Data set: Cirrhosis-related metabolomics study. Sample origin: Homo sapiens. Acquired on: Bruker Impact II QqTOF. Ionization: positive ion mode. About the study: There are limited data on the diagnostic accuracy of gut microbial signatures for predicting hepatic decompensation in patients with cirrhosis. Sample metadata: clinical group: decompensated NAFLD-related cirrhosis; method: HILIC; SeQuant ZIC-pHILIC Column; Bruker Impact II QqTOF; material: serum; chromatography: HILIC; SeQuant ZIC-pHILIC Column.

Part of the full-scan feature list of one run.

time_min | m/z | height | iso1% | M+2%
1.21 | 564.354 | 1.3e3 | - | -
1.21 | 588.367 | 1.2e3 | - | -
1.21 | 535.339 | 7.8e2 | - | -
1.22 | 440.277 | 2.1e3 | - | -
1.22 | 949.596 | 1.9e3 | - | -
1.22 | 423.250 | 8.5e2 | - | -
1.22 | 664.464 | 8.0e2 | - | -
1.22 | 163.139 | 7.4e2 | - | -
1.22 | 606.395 | 7.4e2 | - | -
1.22 | 73.068 | 7.2e2 | - | -
1.27 | 491.300 | 5.8e2 | - | -
1.27 | 533.362 | 5.2e2 | - | -
1.27 | 532.361 | 5.2e2 | - | -
1.27 | 251.190 | 5.0e2 | - | -
1.31 | 358.247 | 1.1e3 | - | -
1.31 | 463.293 | 8.1e2 | - | -
1.31 | 634.422 | 5.1e2 | - | -
1.31 | 508.327 | 4.4e2 | - | -
1.31 | 330.217 | 2.4e3 | 30 | -
1.31 | 248.101 | 1.3e3 | - | -
1.31 | 316.201 | 1.1e3 | - | -
1.31 | 546.376 | 7.4e2 | - | -
1.31 | 502.347 | 6.7e2 | - | -
1.38 | 754.375 | 1.8e3 | 36 | -
1.38 | 380.122 | 1.1e3 | - | -
1.38 | 388.223 | 8.7e2 | - | -
1.38 | 772.414 | 5.1e2 | - | -
1.38 | 144.108 | 4.8e2 | - | -
1.41 | 388.260 | 1.2e3 | - | -
1.41 | 152.087 | 5.0e2 | - | -
1.42 | 756.386 | 1.5e3 | 62 | -
1.42 | 390.274 | 1.1e3 | - | -
1.42 | 558.390 | 6.8e2 | - | -
1.42 | 364.258 | 5.0e2 | - | -
1.46 | 354.108 | 2.6e3 | - | -
1.46 | 232.069 | 1.0e3 | - | -
1.46 | 324.190 | 8.8e2 | - | -
1.46 | 288.166 | 7.7e2 | - | -
1.46 | 73.068 | 6.0e2 | - | -
1.46 | 434.277 | 5.9e2 | - | -
